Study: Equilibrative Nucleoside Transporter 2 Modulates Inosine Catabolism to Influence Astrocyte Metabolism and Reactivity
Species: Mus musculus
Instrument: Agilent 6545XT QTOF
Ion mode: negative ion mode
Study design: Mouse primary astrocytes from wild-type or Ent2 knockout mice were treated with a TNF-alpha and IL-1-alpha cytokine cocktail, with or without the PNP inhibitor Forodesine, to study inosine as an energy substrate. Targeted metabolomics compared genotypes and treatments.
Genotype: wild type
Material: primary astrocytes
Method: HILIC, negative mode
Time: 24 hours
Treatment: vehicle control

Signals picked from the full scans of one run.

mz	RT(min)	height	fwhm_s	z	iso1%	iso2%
83.0	0.13	1.3e3	4	-	-	-
98.9	0.13	2.5e4	4	-	-	-
100.9	0.13	6.5e3	4	-	-	-
85.0	0.14	4.0e2	5	-	-	-
73.0	0.57	3.9e2	17	-	-	-
80.9	0.63	4.0e2	4	-	-	-
117.0	0.72	4.1e2	30	-	-	-
119.0	0.72	1.3e3	10	-	-	-
136.9	0.77	3.8e2	10	-	-	-
695.3	0.81	6.4e2	2	-	-	-
222.9	0.82	3.0e3	2	-	-	-
165.0	0.82	7.4e2	2	-	-	-
91.0	0.82	5.5e2	3	-	-	-
389.3	0.82	4.1e4	2	1	14	-
59.0	0.82	2.3e4	2	-	-	-
374.2	0.82	2.6e3	2	1	18	-
417.3	0.82	1.7e3	3	-	-	-
434.3	0.82	1.6e3	2	-	-	-
293.2	0.83	1.3e3	3	-	-	-
339.2	0.83	5.7e2	2	-	-	-
265.1	0.84	2.1e3	3	-	-	-
325.2	0.84	7.3e2	3	-	-	-
473.2	0.85	6.2e2	2	-	-	-
311.2	0.85	6.1e2	3	-	-	-
102.0	0.87	6.3e2	17	-	-	-
215.9	0.88	4.3e3	5	-	-	-
217.9	0.88	3.0e3	5	-	-	-
198.9	0.88	2.3e3	4	-	-	-
451.9	0.88	1.2e3	4	-	-	-
200.9	0.88	1.2e3	5	-	-	-
449.9	0.88	8.6e2	5	-	-	-
453.9	0.88	5.6e2	3	-	-	-
283.3	0.91	3.3e3	2	-	-	-
255.2	0.92	8.6e3	2	1	14	-
322.8	0.92	7.5e2	20	-	-	-
217.0	0.92	4.1e2	9	-	-	-
338.8	0.93	5.4e2	11	-	-	-
320.8	0.94	6.3e2	19	-	-	-
336.8	0.96	5.8e2	12	-	-	-
201.0	0.96	4.2e2	9	-	-	-
173.0	0.96	4.0e2	6	-	-	-
217.9	1.20	1.3e3	5	-	-	-
198.9	1.20	9.5e2	4	-	-	-
215.9	1.21	1.7e3	5	1	20	-
224.9	1.21	1.1e3	6	-	-	-
200.9	1.21	5.3e2	6	-	-	-
220.9	1.22	1.4e4	6	-	-	-
222.9	1.22	7.7e3	6	-	-	-
103.0	1.22	2.5e3	6	-	-	-
236.9	1.22	2.1e3	5	-	-	-
238.9	1.22	1.4e3	6	-	-	-
83.0	1.22	1.5e5	6	-	-	-
85.0	1.22	3.7e4	6	-	-	-
98.9	1.23	2.4e6	6	1	0	30
67.0	1.23	5.7e3	6	-	-	-
69.0	1.23	2.2e3	6	-	-	-
57.0	1.25	7.2e2	4	-	-	-
64.0	1.26	4.7e2	2	-	-	-
69.0	1.26	3.8e2	4	-	-	-
114.0	1.27	1.1e4	3	-	-	-
77.0	1.27	2.9e3	5	-	-	-
249.0	1.27	2.1e3	11	-	-	-
283.3	1.27	2.1e3	4	1	25	-
183.9	1.27	1.6e3	3	-	-	-
62.0	1.27	1.0e4	4	-	-	-
255.2	1.27	3.9e3	4	1	15	-
59.0	1.27	1.3e3	5	-	-	-
141.0	1.27	9.4e2	6	-	-	-
185.9	1.27	5.1e2	3	-	-	-
229.0	1.28	6.4e3	2	-	-	-
344.0	1.28	3.8e3	2	-	-	-
342.0	1.28	9.2e2	2	-	-	-
146.0	1.28	7.1e2	5	-	-	-
201.0	1.28	6.0e2	5	-	-	-
143.1	1.29	4.2e3	1	-	-	-
199.2	1.29	1.8e3	2	-	-	-
524.3	1.29	8.2e2	2	-	-	-
500.3	1.30	5.7e3	2	-	-	-
134.0	1.31	1.1e3	2	-	-	-
229.0	1.46	1.5e3	5	-	-	-
78.9	1.47	1.3e3	7	-	-	-
80.9	1.47	1.4e3	7	-	-	-
344.0	1.49	1.2e3	7	-	-	-
208.0	1.51	4.8e2	7	-	-	-
239.0	1.51	1.8e4	6	1	5	6
124.0	1.51	3.2e3	6	-	-	-
130.0	1.51	1.7e3	8	-	-	-
80.0	1.52	8.1e2	7	-	-	-
148.0	1.53	4.5e2	5	-	-	-
134.0	1.71	3.0e3	9	-	-	-
77.0	1.74	4.9e2	37	-	-	-
141.0	1.76	1.2e3	16	-	-	-
165.0	1.79	4.6e2	20	-	-	-
121.0	1.80	1.5e3	29	-	-	-
112.1	1.80	5.3e2	9	-	-	-
119.0	1.81	5.9e2	42	-	-	-
135.0	1.83	7.0e2	7	-	-	-
280.0	1.84	4.7e2	3	-	-	-
198.0	1.86	3.8e3	4	-	-	-
162.8	1.87	5.9e2	2	-	-	-
92.9	1.88	1.9e3	3	-	-	-
135.0	1.88	9.3e2	2	-	-	-
146.0	1.88	8.6e2	3	-	-	-
134.9	1.88	5.1e2	2	-	-	-
160.8	1.88	4.5e2	2	-	-	-
198.0	1.89	9.6e3	2	1	17	27
94.9	1.89	1.2e3	3	-	-	-
166.0	1.89	1.1e3	2	-	-	-
257.9	1.89	7.1e2	3	-	-	-
181.0	1.89	6.5e2	7	-	-	-
258.9	1.90	3.7e3	2	-	-	-
234.0	1.90	7.1e2	2	-	-	-
70.9	1.90	4.7e2	2	-	-	-
232.9	1.90	4.3e2	2	-	-	-
53.0	1.91	4.9e2	2	-	-	-
97.0	1.91	1.4e3	7	-	-	-
99.0	1.94	4.3e2	8	-	-	-
199.0	2.11	9.2e2	4	-	-	-
100.0	2.11	6.1e2	7	-	-	-
146.0	2.12	1.2e3	4	-	-	-
257.9	2.12	7.8e2	5	-	-	-
83.0	2.13	1.3e4	7	-	-	-
258.9	2.13	3.9e3	5	1	16	9
94.9	2.13	1.0e3	9	-	-	-
232.9	2.13	7.5e2	5	-	-	-
98.9	2.14	1.7e5	36	-	-	-
100.9	2.14	4.2e4	36	-	-	-
85.0	2.14	3.3e3	9	-	-	-
92.9	2.14	1.8e3	9	-	-	-
157.0	2.16	1.3e3	5	-	-	-
160.8	2.16	6.1e2	8	-	-	-
118.0	2.16	5.1e2	4	-	-	-
67.0	2.17	5.3e2	43	-	-	-
175.1	2.17	4.2e2	5	-	-	-
162.8	2.19	6.8e2	8	-	-	-
164.1	2.21	4.4e2	5	-	-	-
89.0	2.25	6.9e2	4	-	-	-
355.1	2.29	5.9e2	10	-	-	-
260.1	2.36	3.9e3	4	1	11	-
216.1	2.36	2.0e3	4	-	-	-
159.1	2.36	1.4e3	4	-	-	-
130.1	2.37	1.3e3	16	-	-	-
218.1	2.40	1.2e3	4	-	-	-
329.1	2.40	4.5e2	3	-	-	-
59.0	2.42	5.3e2	8	-	-	-
65.0	2.43	7.3e2	3	-	-	-
154.9	2.43	4.4e2	23	-	-	-
141.0	2.44	6.5e2	7	-	-	-
173.0	2.46	6.7e2	12	-	-	-
214.0	2.50	8.9e4	4	1	6	22
197.0	2.50	2.2e3	5	-	-	-
117.0	2.50	1.4e3	4	-	-	-
451.0	2.50	9.9e2	3	-	-	-
72.0	2.50	9.3e2	5	-	-	-
453.0	2.50	8.0e2	3	-	-	-
199.0	2.50	6.8e2	4	-	-	-
153.0	2.50	5.5e2	5	-	-	-
134.1	2.51	8.6e2	4	-	-	-
140.0	2.51	6.3e2	4	-	-	-
89.0	2.51	5.9e2	4	-	-	-
127.0	2.51	5.0e2	5	-	-	-
236.0	2.51	4.6e2	8	-	-	-
151.0	2.55	3.9e3	4	-	-	-
328.0	2.55	2.6e3	3	-	-	-
219.0	2.55	1.7e3	3	-	-	-
148.0	2.56	1.7e3	3	-	-	-
334.1	2.56	1.1e3	4	-	-	-
212.0	2.56	1.0e3	3	-	-	-
128.0	2.59	8.3e3	2	1	6	-
237.1	2.59	3.4e3	3	-	-	-
146.0	2.60	7.1e2	3	-	-	-
165.0	2.61	1.2e3	18	-	-	-
77.0	2.63	1.5e3	48	-	-	-
141.0	2.64	4.1e2	4	-	-	-
77.0	2.66	2.0e3	66	-	-	-
121.0	2.67	4.1e3	48	-	-	-
146.0	2.74	1.2e3	40	-	-	-
249.0	2.75	1.3e3	6	-	-	-
190.0	2.75	5.0e2	33	-	-	-
271.0	2.77	2.0e3	10	-	-	-
249.0	2.81	1.6e3	68	-	-	-
124.0	2.87	4.2e4	12	-	-	-
352.1	2.87	2.7e3	3	-	-	-
59.0	2.88	7.0e2	3	-	-	-
141.0	2.88	4.7e2	6	-	-	-
180.1	2.90	5.6e2	10	-	-	-
154.9	2.91	4.1e2	5	-	-	-
116.1	2.95	7.3e2	13	-	-	-
173.0	2.95	4.5e2	16	-	-	-
271.0	2.99	1.9e3	12	-	-	-
237.1	3.00	9.0e2	4	-	-	-
128.0	3.02	3.8e3	4	-	-	-
124.0	3.05	1.1e5	6	1	2	3
80.0	3.05	4.0e4	5	1	1	3
249.0	3.05	3.0e3	4	-	-	-
146.0	3.06	4.0e2	4	-	-	-
217.0	3.15	1.6e3	13	-	-	-
154.9	3.15	9.0e2	9	-	-	-
201.0	3.15	8.7e2	15	-	-	-
181.1	3.15	7.7e2	7	-	-	-
187.1	3.19	4.1e2	4	-	-	-
136.9	3.20	4.2e2	6	-	-	-
173.0	3.23	1.3e3	9	-	-	-
135.0	3.25	7.7e2	6	-	-	-
95.0	3.27	8.5e2	28	-	-	-
119.0	3.29	4.0e3	2	-	-	-
114.1	3.29	1.0e3	11	-	-	-
392.9	3.30	1.8e3	4	-	-	-
294.9	3.30	1.0e3	3	-	-	-
394.9	3.30	4.9e2	3	-	-	-
141.0	3.30	2.6e3	4	-	-	-
490.9	3.30	1.3e3	4	-	-	-
115.0	3.30	9.3e2	6	-	-	-
159.0	3.30	5.8e2	4	-	-	-
492.9	3.30	4.6e2	6	-	-	-
742.8	3.30	3.9e2	4	-	-	-
310.9	3.31	2.4e3	7	-	-	-
840.7	3.31	4.0e2	4	-	-	-
744.8	3.32	8.9e3	2	-	-	-
408.9	3.32	3.8e3	8	-	-	-
506.9	3.32	3.0e3	7	-	-	-
588.8	3.33	2.9e3	8	-	-	-
604.9	3.33	1.7e3	11	-	-	-
590.8	3.33	1.1e3	9	-	-	-
508.9	3.33	1.1e3	7	-	-	-
410.9	3.33	9.8e2	8	-	-	-
788.8	3.33	4.1e2	18	-	-	-
690.8	3.33	3.9e2	10	-	-	-
686.8	3.34	4.6e3	9	1	10	-
784.8	3.34	3.6e3	12	1	17	-
688.8	3.34	2.1e3	8	-	-	-
786.8	3.34	1.9e3	12	-	-	-
980.7	3.35	3.0e3	17	1	21	-
886.8	3.35	4.3e2	18	-	-	-
884.8	3.35	1.6e3	17	-	-	-
606.9	3.35	7.6e2	9	-	-	-
1176.7	3.35	6.4e2	16	-	-	-
882.8	3.36	2.4e3	21	1	21	-
982.7	3.36	2.0e3	17	-	-	-
1078.7	3.36	1.2e3	16	1	40	-
1178.7	3.36	6.2e2	18	-	-	-
1082.7	3.36	4.4e2	11	-	-	-
984.7	3.37	6.0e2	19	-	-	-
1080.7	3.38	1.2e3	11	1	30	-
159.0	3.39	1.5e4	28	-	-	-
983.7	3.39	4.2e2	13	-	-	-
1276.7	3.40	4.8e2	18	-	-	-
990.8	3.42	4.2e2	17	-	-	-
157.0	3.43	3.7e5	28	-	-	-
59.0	3.43	1.7e5	34	-	-	-
648.9	3.43	1.5e4	22	-	-	-
453.9	3.43	1.2e3	26	-	-	-
646.9	3.44	4.6e4	22	1	7	-
256.0	3.44	1.1e3	26	-	-	-
744.8	3.45	3.1e4	21	-	-	-
746.8	3.45	1.2e4	21	1	12	-
61.0	3.47	5.5e2	32	-	-	-
843.8	3.48	1.9e3	21	-	-	-
748.8	3.49	1.6e3	22	-	-	-
158.0	3.50	8.9e3	28	-	-	-
1040.8	3.50	2.2e3	20	-	-	-
842.8	3.51	1.6e4	20	-	-	-
846.8	3.51	1.3e3	21	-	-	-
844.8	3.53	7.6e3	21	-	-	-
1038.8	3.53	2.8e3	20	1	38	-
745.9	3.53	2.6e3	21	-	-	-
60.0	3.54	2.2e3	34	-	-	-
1088.8	3.54	4.2e2	16	-	-	-
940.8	3.55	6.4e3	20	-	-	-
1136.8	3.55	9.3e2	20	1	60	-
1187.7	3.55	4.7e2	14	-	-	-
1237.7	3.56	4.4e2	18	-	-	-
1186.7	3.56	4.0e2	17	-	-	-
160.0	3.57	5.2e2	27	-	-	-
942.8	3.59	3.8e3	21	1	17	24
452.9	3.60	1.8e4	25	-	-	-
454.9	3.60	1.2e3	25	-	-	-
941.8	3.60	1.1e3	20	-	-	-
1041.8	3.60	5.4e2	20	-	-	-
451.9	3.60	4.8e3	25	-	-	-
845.8	3.60	1.0e3	21	-	-	-
1334.7	3.60	6.1e2	15	1	51	-
255.0	3.61	2.4e4	26	-	-	-
1042.8	3.61	6.2e2	18	-	-	-
352.9	3.62	9.6e4	26	1	5	-
1236.7	3.62	9.5e2	18	-	-	-
356.9	3.62	7.1e2	26	-	-	-
1138.8	3.63	1.0e3	18	1	36	-
1234.7	3.63	6.5e2	19	1	107	-
1284.7	3.63	4.1e2	15	1	93	-
450.9	3.64	9.4e4	25	-	-	-
88.0	3.64	8.9e2	8	-	-	-
548.9	3.65	4.6e4	24	1	6	24
354.9	3.65	1.3e4	26	1	7	-
257.0	3.65	2.5e3	27	-	-	-
572.9	3.73	4.1e2	4	-	-	-
964.8	3.73	4.0e2	4	-	-	-
1122.8	3.73	4.0e2	5	-	-	-
729.9	3.74	7.6e2	5	-	-	-
670.8	3.74	5.3e2	5	-	-	-
924.8	3.75	2.0e3	5	1	20	-
866.8	3.75	4.6e2	5	-	-	-
826.9	3.75	4.8e3	5	1	15	-
1022.8	3.75	1.0e3	5	1	38	-
768.8	3.75	4.1e2	4	-	-	-
1220.8	3.75	3.9e2	3	-	-	-
532.9	3.76	1.4e4	5	1	7	19
630.9	3.76	1.1e4	5	1	8	-
728.9	3.76	7.0e3	5	-	-	-
434.9	3.77	3.5e4	5	1	6	12
337.0	3.77	3.2e4	4	1	4	8
239.0	3.77	1.7e4	4	1	4	7
712.9	3.77	5.6e3	2	-	-	-
810.9	3.77	4.0e3	2	1	15	-
908.9	3.77	1.8e3	2	-	-	-
714.9	3.77	1.7e3	2	-	-	-
1006.8	3.77	9.4e2	2	-	-	-
321.0	3.78	4.1e4	2	1	4	3
419.0	3.78	3.6e4	2	1	5	8
516.9	3.78	1.5e4	2	1	7	16
599.0	3.78	1.1e4	1	-	-	-
614.9	3.78	1.1e4	2	1	8	17
696.9	3.78	8.2e3	2	-	-	-
794.9	3.78	4.9e3	1	-	-	-
403.0	3.79	6.4e4	2	1	4	3
501.0	3.79	2.0e4	2	1	7	8
583.0	3.79	1.9e4	2	1	8	8
681.0	3.79	1.1e4	2	-	-	-
763.0	3.79	8.9e3	1	-	-	-
778.9	3.79	5.2e3	1	-	-	-
1024.8	3.79	9.7e2	6	1	36	-
966.8	3.79	4.5e2	4	-	-	-
141.0	3.80	7.9e5	6	1	2	-
485.0	3.80	4.2e4	3	1	7	4
665.0	3.80	1.9e4	2	1	10	8
747.0	3.80	1.5e4	2	1	9	-
829.0	3.80	6.8e3	3	1	12	14
845.0	3.80	3.7e3	2	-	-	-
926.9	3.80	1.9e3	7	1	23	19
1008.9	3.80	1.1e3	3	-	-	-
361.0	3.80	5.7e2	2	-	-	-
97.0	3.80	4.3e2	6	-	-	-
223.0	3.80	8.5e4	5	1	3	1
649.0	3.80	4.0e4	4	1	8	4
567.0	3.80	3.5e4	4	1	7	4
911.0	3.80	2.6e3	3	-	-	-
993.0	3.80	1.6e3	4	-	-	-
1075.0	3.80	7.0e2	4	-	-	-
731.0	3.81	2.9e4	4	1	11	6
1239.0	3.81	4.6e2	3	-	-	-
1157.0	3.81	4.5e2	3	-	-	-
387.0	3.82	2.6e5	4	1	5	1
305.0	3.82	1.9e5	5	1	4	1
813.0	3.82	1.4e4	4	1	12	6
895.0	3.82	4.9e3	3	1	19	8
977.0	3.82	3.3e3	3	1	20	-
1059.0	3.82	1.3e3	3	1	30	-
1067.0	3.82	5.9e2	2	-	-	-
469.0	3.83	1.4e5	3	1	6	1
551.0	3.83	8.1e4	3	1	8	1
633.0	3.83	6.7e4	3	1	9	2
715.0	3.83	4.8e4	3	1	9	1
797.0	3.83	1.5e4	3	1	12	3
879.0	3.83	4.5e3	3	1	17	-
961.0	3.83	2.4e3	3	1	25	-
1043.0	3.83	8.7e2	2	-	-	-
1141.0	3.83	8.0e2	2	-	-	-
1001.0	3.83	5.7e2	3	-	-	-
1223.0	3.83	5.6e2	2	-	-	-
1010.0	3.83	4.1e2	3	-	-	-
969.0	3.83	4.0e2	2	-	-	-
345.0	3.84	2.0e3	4	-	-	-
657.0	3.84	1.4e3	4	-	-	-
739.0	3.84	1.2e3	3	-	-	-
821.0	3.84	8.3e2	3	-	-	-
903.0	3.84	7.7e2	2	-	-	-
985.0	3.84	5.8e2	3	-	-	-
411.0	3.85	2.7e3	4	-	-	-
143.0	3.85	2.7e3	6	-	-	-
575.0	3.85	1.6e3	4	-	-	-
493.0	3.85	1.3e3	4	-	-	-
755.0	3.85	1.2e3	4	-	-	-
919.0	3.85	7.6e2	4	-	-	-
509.0	3.85	5.3e2	4	-	-	-
329.0	3.85	2.5e3	5	-	-	-
263.0	3.85	1.5e3	2	-	-	-
591.0	3.85	1.5e3	5	-	-	-
673.0	3.85	1.4e3	4	-	-	-
837.0	3.85	1.3e3	4	-	-	-
427.0	3.85	1.0e3	5	-	-	-
852.9	3.85	7.9e2	2	-	-	-
934.9	3.85	7.3e2	2	-	-	-
1016.9	3.85	5.2e2	4	-	-	-
127.0	3.85	4.1e2	2	-	-	-
181.0	3.86	1.3e3	4	-	-	-
509.0	3.86	1.1e3	3	-	-	-
770.9	3.86	8.9e2	3	-	-	-
263.0	3.87	1.5e3	3	-	-	-
247.0	3.87	1.2e3	5	-	-	-
606.9	3.87	1.2e3	3	-	-	-
